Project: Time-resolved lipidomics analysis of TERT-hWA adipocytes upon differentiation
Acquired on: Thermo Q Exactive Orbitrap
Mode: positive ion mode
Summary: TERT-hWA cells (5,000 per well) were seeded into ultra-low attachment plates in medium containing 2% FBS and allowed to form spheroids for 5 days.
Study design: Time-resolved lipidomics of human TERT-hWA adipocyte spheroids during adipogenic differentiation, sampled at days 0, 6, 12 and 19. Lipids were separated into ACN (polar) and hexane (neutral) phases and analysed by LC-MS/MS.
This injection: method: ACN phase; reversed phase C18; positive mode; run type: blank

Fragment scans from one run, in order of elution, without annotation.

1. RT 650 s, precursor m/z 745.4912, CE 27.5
strong (>30%): 687.4407 685.4360 97.0060 83.0611 82.9455
medium (5-30%): 524.5224 508.9255 483.3694 287.9269 272.2234 244.1035 238.8716 234.8465 228.9471 228.9368 226.9511 180.9338 128.9535 102.0431 97.0096 80.9484

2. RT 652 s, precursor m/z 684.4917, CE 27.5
strong (>30%): 611.4037 555.3417 554.3381 499.2785 498.2765 497.2731 226.9518 218.9201 216.9228
medium (5-30%): 614.3952 397.2495 374.3768 359.0293 344.8658 334.9125 239.0950 214.9510 208.8914 97.0091 97.0059 90.9773 54.9968

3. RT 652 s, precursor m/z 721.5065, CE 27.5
strong (>30%): 59.0612
medium (5-30%): 97.0084
weak (<5%): 662.3323 591.0519 226.9518

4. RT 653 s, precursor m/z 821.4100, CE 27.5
strong (>30%): 685.4366
medium (5-30%): 97.0059
weak (<5%): 793.0491 771.8776 742.4733 687.4410 685.4960 672.9818 660.4174 484.8132 419.3623 256.9398 226.9519 158.9647 114.0665 97.0092 90.9775 59.0534

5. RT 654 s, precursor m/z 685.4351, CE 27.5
strong (>30%): 685.4371
weak (<5%): 97.0076

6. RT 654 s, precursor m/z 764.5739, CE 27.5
strong (>30%): 102.1283
medium (5-30%): 60.0816

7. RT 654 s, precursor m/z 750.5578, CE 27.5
strong (>30%): 88.1127
weak (<5%): 88.0764

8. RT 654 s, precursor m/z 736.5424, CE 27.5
strong (>30%): 74.0972
weak (<5%): 551.3295 495.2672

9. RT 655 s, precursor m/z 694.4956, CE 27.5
strong (>30%): 607.3920 551.3297 495.2670
medium (5-30%): 667.4503 663.4545 611.3875 555.3242 439.2035 226.9516 55.0295
weak (<5%): 311.2953 309.2793 218.9203

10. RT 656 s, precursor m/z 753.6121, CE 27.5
strong (>30%): 685.4365 184.0737
medium (5-30%): 88.1128
weak (<5%): 745.4943 685.4966 97.0086 90.9772 90.0920 89.1161 89.1080 86.0970 72.0815

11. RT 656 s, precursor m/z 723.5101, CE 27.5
strong (>30%): 552.3331 496.2707 61.0769 60.0817 60.0565
medium (5-30%): 664.4531 611.3882 608.3968 607.3923 551.3292 495.2663 97.0087 97.0061 61.0850 59.0612
weak (<5%): 713.3058 439.2046 362.1166 158.9650 150.1324 115.0745 50.9711

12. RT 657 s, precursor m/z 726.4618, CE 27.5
strong (>30%): 685.4367
weak (<5%): 726.4612 226.9519 97.0089 97.0061
